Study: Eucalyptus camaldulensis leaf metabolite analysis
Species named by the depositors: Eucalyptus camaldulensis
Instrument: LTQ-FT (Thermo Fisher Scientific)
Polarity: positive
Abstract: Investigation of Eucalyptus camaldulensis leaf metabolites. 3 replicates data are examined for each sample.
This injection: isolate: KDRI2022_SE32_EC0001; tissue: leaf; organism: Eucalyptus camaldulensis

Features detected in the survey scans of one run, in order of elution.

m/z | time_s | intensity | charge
409.111 | 1663 | 1.6e4 | -
684.366 | 1663 | 1.4e4 | 2
665.346 | 1663 | 1.3e4 | -
441.234 | 1663 | 1.2e4 | -
480.245 | 1663 | 1.1e4 | -
850.392 | 1665 | 5.0e4 | 2
506.261 | 1665 | 4.7e4 | -
850.423 | 1665 | 3.6e4 | -
485.200 | 1665 | 2.5e4 | -
511.216 | 1665 | 2.4e4 | -
1183.129 | 1665 | 2.2e4 | -
333.183 | 1665 | 2.0e4 | -
615.339 | 1665 | 2.0e4 | -
374.223 | 1665 | 1.9e4 | -
419.189 | 1665 | 1.9e4 | -
729.347 | 1665 | 1.8e4 | -
858.428 | 1665 | 1.7e4 | -
374.212 | 1665 | 1.7e4 | -
1016.463 | 1665 | 1.6e4 | 2
668.221 | 1665 | 1.6e4 | -
343.165 | 1665 | 1.1e4 | -
839.230 | 1667 | 3.0e4 | 1
839.260 | 1667 | 2.4e4 | -
387.129 | 1667 | 1.6e4 | -
839.302 | 1667 | 1.4e4 | -
861.260 | 1670 | 7.5e4 | 1
442.192 | 1670 | 3.4e4 | -
447.148 | 1670 | 3.2e4 | -
861.210 | 1670 | 2.2e4 | 1
861.243 | 1670 | 1.2e4 | -
856.255 | 1673 | 2.6e4 | 1
387.129 | 1673 | 2.5e4 | -
856.287 | 1673 | 2.1e4 | -
326.181 | 1673 | 1.7e4 | -
457.205 | 1673 | 1.4e4 | -
502.201 | 1675 | 6.1e4 | -
483.187 | 1675 | 4.5e4 | -
309.998 | 1675 | 3.8e4 | -
375.165 | 1675 | 2.7e4 | -
501.180 | 1675 | 2.5e4 | -
518.206 | 1675 | 2.5e4 | 1
501.206 | 1675 | 2.1e4 | -
315.071 | 1675 | 2.1e4 | -
379.039 | 1675 | 2.1e4 | -
236.184 | 1675 | 2.0e4 | -
397.147 | 1675 | 1.8e4 | -
435.184 | 1675 | 1.3e4 | -
444.245 | 1677 | 3.8e4 | -
610.235 | 1677 | 1.7e4 | -
449.186 | 1677 | 1.2e4 | -
373.112 | 1679 | 5.0e4 | -
439.158 | 1681 | 6.8e4 | 1
811.266 | 1681 | 2.9e4 | -
401.254 | 1681 | 2.7e4 | -
434.189 | 1681 | 1.9e4 | -
895.288 | 1681 | 1.9e4 | -
439.145 | 1681 | 1.3e4 | -
813.353 | 1681 | 1.2e4 | -
806.310 | 1682 | 2.5e4 | -
593.221 | 1682 | 1.5e4 | -
773.360 | 1682 | 1.3e4 | -
762.247 | 1684 | 2.9e4 | -
745.220 | 1684 | 2.6e4 | -
767.161 | 1684 | 2.0e4 | -
497.164 | 1684 | 1.5e4 | -
341.157 | 1684 | 1.3e4 | -
247.060 | 1684 | 1.2e4 | -
390.134 | 1684 | 1.2e4 | -
395.084 | 1686 | 4.3e4 | 1
373.103 | 1686 | 4.0e4 | 1
390.129 | 1686 | 3.2e4 | -
783.168 | 1686 | 2.3e4 | -
390.145 | 1686 | 2.2e4 | -
981.252 | 1686 | 1.9e4 | -
981.389 | 1686 | 1.8e4 | -
311.995 | 1686 | 1.5e4 | -
457.066 | 1686 | 1.5e4 | -
387.202 | 1686 | 1.4e4 | -
494.170 | 1686 | 1.4e4 | -
609.118 | 1686 | 1.4e4 | 1
407.145 | 1688 | 2.0e4 | -
376.035 | 1688 | 2.0e4 | -
357.116 | 1688 | 1.8e4 | -
373.118 | 1688 | 1.8e4 | -
604.163 | 1688 | 1.5e4 | -
675.121 | 1689 | 2.6e4 | -
441.232 | 1689 | 1.5e4 | -
379.039 | 1691 | 3.2e4 | -
378.025 | 1691 | 3.0e4 | -
482.260 | 1691 | 2.1e4 | -
271.188 | 1691 | 1.5e4 | -
1257.405 | 1691 | 1.4e4 | -
463.216 | 1693 | 2.6e4 | -
595.236 | 1693 | 1.3e4 | -
421.137 | 1693 | 1.3e4 | -
590.282 | 1693 | 1.2e4 | -
421.156 | 1693 | 1.2e4 | -
419.192 | 1695 | 1.4e4 | -
424.197 | 1697 | 5.1e4 | 1
385.184 | 1697 | 3.2e4 | -
563.189 | 1697 | 2.8e4 | 1
365.157 | 1697 | 2.4e4 | -
441.174 | 1697 | 1.7e4 | -
361.165 | 1697 | 1.7e4 | -
563.222 | 1699 | 2.2e4 | -
538.250 | 1699 | 1.8e4 | -
505.192 | 1699 | 1.5e4 | -
451.030 | 1699 | 1.2e4 | -
558.266 | 1699 | 1.2e4 | -
323.110 | 1701 | 3.3e4 | -
457.205 | 1701 | 3.0e4 | -
431.153 | 1701 | 1.5e4 | -
331.136 | 1703 | 2.8e4 | 1
435.223 | 1703 | 1.7e4 | -
413.179 | 1705 | 2.8e4 | -
371.168 | 1705 | 2.8e4 | -
452.250 | 1705 | 2.3e4 | -
323.110 | 1706 | 6.7e4 | 1
326.181 | 1706 | 5.0e4 | -
318.155 | 1706 | 4.1e4 | -
623.232 | 1706 | 1.8e4 | -
323.103 | 1706 | 1.5e4 | -
408.223 | 1706 | 1.2e4 | -
309.999 | 1709 | 2.7e4 | -
811.921 | 1709 | 1.7e4 | -
376.035 | 1711 | 1.6e4 | -
497.164 | 1713 | 2.9e4 | -
492.208 | 1713 | 2.7e4 | -
568.146 | 1713 | 1.3e4 | -
355.173 | 1715 | 2.0e4 | -
448.219 | 1715 | 1.3e4 | -
360.129 | 1715 | 1.2e4 | -
610.272 | 1717 | 7.1e4 | 1
335.110 | 1717 | 3.8e4 | -
330.155 | 1717 | 1.7e4 | -
397.147 | 1717 | 1.6e4 | -
593.245 | 1719 | 1.3e4 | -
364.197 | 1721 | 5.0e4 | -
369.152 | 1721 | 3.3e4 | -
375.165 | 1721 | 1.5e4 | -
357.116 | 1721 | 1.3e4 | -
449.239 | 1723 | 3.7e4 | -
485.202 | 1723 | 3.1e4 | -
471.221 | 1723 | 2.7e4 | -
311.149 | 1723 | 2.0e4 | -
507.185 | 1723 | 1.4e4 | -
364.188 | 1723 | 1.1e4 | -
432.187 | 1724 | 2.6e4 | -
355.164 | 1724 | 2.0e4 | -
520.185 | 1724 | 1.8e4 | -
486.195 | 1724 | 1.3e4 | -
331.173 | 1724 | 1.1e4 | -
589.347 | 1724 | 1.1e4 | -
437.142 | 1726 | 1.9e4 | -
593.221 | 1726 | 1.7e4 | -
378.031 | 1726 | 1.5e4 | -
309.191 | 1726 | 1.1e4 | -
431.153 | 1728 | 4.8e4 | -
426.197 | 1728 | 2.7e4 | -
671.188 | 1731 | 5.7e4 | 1
688.214 | 1731 | 3.7e4 | -
377.042 | 1731 | 3.6e4 | -
419.192 | 1731 | 2.8e4 | -
693.169 | 1731 | 1.8e4 | -
477.231 | 1731 | 1.7e4 | -
249.206 | 1731 | 1.5e4 | -
381.036 | 1731 | 1.1e4 | -
472.276 | 1734 | 2.0e4 | -
540.948 | 1734 | 1.1e4 | -
387.127 | 1736 | 3.3e4 | -
382.171 | 1736 | 2.5e4 | -
271.188 | 1736 | 1.6e4 | -
355.178 | 1736 | 1.3e4 | -
347.134 | 1736 | 1.2e4 | -
1123.594 | 1736 | 1.2e4 | -
309.998 | 1738 | 4.4e4 | -
378.025 | 1738 | 3.0e4 | -
236.184 | 1738 | 2.9e4 | -
810.372 | 1738 | 2.5e4 | -
810.402 | 1738 | 2.1e4 | -
559.203 | 1738 | 1.9e4 | -
351.221 | 1738 | 1.1e4 | -
455.153 | 1740 | 7.6e4 | 1
480.245 | 1740 | 6.1e4 | -
485.200 | 1740 | 5.8e4 | -
433.171 | 1740 | 5.7e4 | 1
512.271 | 1740 | 2.9e4 | -
517.226 | 1740 | 2.5e4 | -
463.218 | 1740 | 2.4e4 | -
445.208 | 1740 | 2.3e4 | -
450.183 | 1740 | 1.8e4 | -
311.995 | 1740 | 1.5e4 | -
455.139 | 1740 | 1.5e4 | -
482.260 | 1741 | 3.8e4 | -
271.188 | 1741 | 1.8e4 | -
540.613 | 1741 | 1.3e4 | -
560.271 | 1743 | 3.4e4 | 1
565.226 | 1743 | 3.0e4 | -
587.293 | 1743 | 1.3e4 | -
309.991 | 1743 | 1.1e4 | -
348.171 | 1744 | 7.1e4 | 1
342.204 | 1744 | 4.1e4 | -
329.157 | 1744 | 2.5e4 | -
581.342 | 1746 | 4.9e4 | 1
333.191 | 1746 | 2.1e4 | -
499.182 | 1746 | 2.1e4 | -
419.189 | 1746 | 2.0e4 | -
324.202 | 1746 | 1.4e4 | -
414.234 | 1746 | 1.1e4 | -
516.208 | 1747 | 2.9e4 | 1
350.209 | 1749 | 2.1e4 | -
271.188 | 1749 | 1.4e4 | -
383.124 | 1750 | 4.2e4 | 1
521.164 | 1750 | 3.2e4 | -
369.152 | 1750 | 1.9e4 | -
399.165 | 1750 | 1.9e4 | -
583.201 | 1752 | 5.3e4 | -
839.278 | 1752 | 1.7e4 | -
597.146 | 1753 | 5.5e4 | 1
619.128 | 1753 | 2.2e4 | -
478.175 | 1753 | 1.3e4 | -
364.197 | 1754 | 2.2e4 | -
452.249 | 1756 | 2.4e4 | -
369.152 | 1756 | 2.4e4 | -
525.195 | 1756 | 1.4e4 | -
457.205 | 1757 | 3.5e4 | -
409.099 | 1757 | 3.0e4 | 1
811.199 | 1757 | 2.1e4 | -
435.223 | 1757 | 2.0e4 | -
423.126 | 1757 | 1.6e4 | -
387.129 | 1757 | 1.5e4 | -
343.173 | 1757 | 1.3e4 | -
254.068 | 1757 | 1.2e4 | -
755.276 | 1757 | 1.2e4 | -
795.234 | 1759 | 3.9e4 | -
404.144 | 1759 | 3.8e4 | 1
404.161 | 1759 | 3.0e4 | 1
376.035 | 1759 | 2.4e4 | -
369.109 | 1759 | 1.8e4 | -
471.081 | 1759 | 1.6e4 | -
995.406 | 1759 | 1.4e4 | 1
795.192 | 1759 | 1.4e4 | -
790.279 | 1759 | 1.2e4 | -
512.271 | 1760 | 1.7e4 | -
507.148 | 1760 | 1.2e4 | -
540.245 | 1762 | 3.0e4 | -
485.203 | 1762 | 1.7e4 | -
517.226 | 1762 | 1.4e4 | -
515.210 | 1762 | 1.4e4 | -
510.256 | 1762 | 1.3e4 | -
523.218 | 1762 | 1.3e4 | -
485.166 | 1762 | 1.2e4 | -
541.226 | 1762 | 1.1e4 | -
811.375 | 1762 | 1.1e4 | -
377.042 | 1763 | 3.1e4 | -
345.189 | 1763 | 2.7e4 | -
545.200 | 1763 | 2.7e4 | -
309.999 | 1763 | 2.3e4 | -
235.183 | 1763 | 1.6e4 | -
540.613 | 1763 | 1.4e4 | -
323.207 | 1763 | 1.1e4 | -
677.137 | 1765 | 1.3e4 | -
497.164 | 1766 | 1.3e4 | -
563.153 | 1766 | 1.2e4 | -
503.117 | 1766 | 1.1e4 | -
563.186 | 1766 | 1.1e4 | -
507.096 | 1768 | 7.4e4 | 1
558.219 | 1768 | 5.9e4 | 1
541.192 | 1768 | 4.8e4 | 1
571.200 | 1768 | 3.0e4 | -
455.249 | 1768 | 2.5e4 | -
236.184 | 1768 | 1.9e4 | -
271.188 | 1768 | 1.8e4 | -
539.538 | 1768 | 1.3e4 | -
481.135 | 1768 | 1.2e4 | -
399.165 | 1769 | 3.2e4 | -
1013.222 | 1769 | 1.7e4 | -
427.194 | 1771 | 2.8e4 | -
477.231 | 1771 | 2.6e4 | -
581.185 | 1771 | 2.6e4 | -
472.276 | 1771 | 2.1e4 | -
671.189 | 1771 | 1.4e4 | -
578.222 | 1771 | 1.3e4 | -
376.028 | 1772 | 3.5e4 | 1
688.246 | 1772 | 2.6e4 | -
693.202 | 1772 | 1.9e4 | -
422.239 | 1772 | 1.7e4 | -
997.286 | 1772 | 1.4e4 | -
487.216 | 1774 | 6.5e4 | 1
308.001 | 1774 | 5.8e4 | -
333.082 | 1774 | 3.0e4 | -
465.234 | 1774 | 2.4e4 | -
513.169 | 1774 | 1.7e4 | -
469.354 | 1774 | 1.5e4 | -
452.250 | 1776 | 4.1e4 | 1
508.185 | 1776 | 3.1e4 | 1
998.375 | 1776 | 2.9e4 | -
1003.329 | 1776 | 2.6e4 | -
315.071 | 1776 | 2.6e4 | -
457.190 | 1776 | 2.6e4 | -
513.141 | 1776 | 2.5e4 | -
435.223 | 1776 | 2.4e4 | -
306.092 | 1776 | 2.1e4 | -
491.160 | 1776 | 2.0e4 | -
482.244 | 1776 | 1.4e4 | -
559.214 | 1776 | 1.2e4 | -
311.149 | 1776 | 1.2e4 | -
810.439 | 1776 | 1.1e4 | -
411.127 | 1777 | 1.9e4 | -
1099.453 | 1777 | 1.8e4 | -
406.171 | 1777 | 1.1e4 | -
567.169 | 1779 | 4.8e4 | 1
562.214 | 1779 | 4.8e4 | 1
545.187 | 1779 | 4.1e4 | 1
369.152 | 1779 | 2.9e4 | -
364.197 | 1779 | 2.0e4 | -
329.160 | 1779 | 1.9e4 | -
810.401 | 1779 | 1.7e4 | -
249.206 | 1779 | 1.2e4 | -
487.182 | 1779 | 1.1e4 | -
527.174 | 1780 | 1.9e4 | -
522.219 | 1780 | 1.9e4 | -
271.188 | 1780 | 1.4e4 | -
511.179 | 1780 | 1.3e4 | -
591.206 | 1782 | 1.1e4 | -
425.142 | 1784 | 3.3e4 | -
411.199 | 1784 | 2.2e4 | -
443.192 | 1787 | 7.6e4 | 1
465.174 | 1787 | 2.2e4 | -
441.174 | 1787 | 1.8e4 | -
355.173 | 1789 | 5.7e4 | -
350.218 | 1789 | 4.0e4 | -
497.200 | 1789 | 3.3e4 | 1
343.175 | 1789 | 1.6e4 | -
443.178 | 1789 | 1.1e4 | -
569.221 | 1791 | 2.9e4 | -
333.191 | 1791 | 1.3e4 | -
539.594 | 1791 | 1.2e4 | -
449.202 | 1793 | 2.2e4 | -
331.173 | 1793 | 2.1e4 | -
455.249 | 1793 | 2.1e4 | -
317.157 | 1795 | 1.4e4 | -
593.221 | 1796 | 5.2e4 | 1
236.184 | 1796 | 2.7e4 | -
588.266 | 1796 | 2.1e4 | -
472.276 | 1796 | 1.6e4 | -
544.167 | 1799 | 6.4e4 | 1
561.195 | 1799 | 6.4e4 | -
549.122 | 1799 | 4.8e4 | 1
379.039 | 1799 | 2.7e4 | -
477.231 | 1799 | 2.0e4 | 1
418.171 | 1799 | 1.9e4 | -
423.127 | 1799 | 1.8e4 | -
539.193 | 1799 | 1.5e4 | -
613.212 | 1802 | 4.7e4 | 1
608.256 | 1802 | 4.3e4 | -
521.145 | 1802 | 1.7e4 | -
479.249 | 1802 | 1.5e4 | -
610.275 | 1802 | 1.4e4 | -
501.231 | 1802 | 1.3e4 | -
499.164 | 1802 | 1.2e4 | -
1107.458 | 1802 | 1.1e4 | -
499.190 | 1802 | 1.1e4 | -
578.245 | 1804 | 2.2e4 | 1
310.094 | 1804 | 1.4e4 | -
583.134 | 1804 | 1.1e4 | -
583.201 | 1805 | 2.9e4 | -
561.219 | 1805 | 2.0e4 | -
379.101 | 1805 | 1.1e4 | -
507.114 | 1807 | 3.5e4 | 1
374.145 | 1807 | 1.5e4 | -
614.173 | 1807 | 1.2e4 | -
451.124 | 1807 | 1.2e4 | -
371.171 | 1811 | 4.8e4 | -
525.232 | 1811 | 2.4e4 | -
520.276 | 1811 | 2.3e4 | -
503.250 | 1811 | 2.1e4 | -
473.106 | 1811 | 1.2e4 | -
620.162 | 1811 | 1.1e4 | -
664.188 | 1813 | 1.2e4 | -
317.157 | 1813 | 1.1e4 | -
427.158 | 1815 | 1.3e4 | -
457.241 | 1817 | 1.5e4 | -
452.286 | 1817 | 1.2e4 | -
556.240 | 1818 | 5.2e4 | 1
467.153 | 1818 | 3.7e4 | 1
540.266 | 1818 | 2.3e4 | -
810.402 | 1818 | 1.9e4 | 1
462.198 | 1818 | 1.7e4 | -
492.208 | 1818 | 1.7e4 | -
422.202 | 1818 | 1.5e4 | -
475.182 | 1818 | 1.4e4 | -
639.097 | 1820 | 2.9e4 | -
633.144 | 1820 | 2.2e4 | 1
355.173 | 1820 | 1.9e4 | -
427.194 | 1822 | 6.9e4 | 1
422.239 | 1822 | 3.7e4 | -
578.246 | 1822 | 3.5e4 | -
376.028 | 1822 | 3.3e4 | -
609.271 | 1822 | 1.8e4 | -
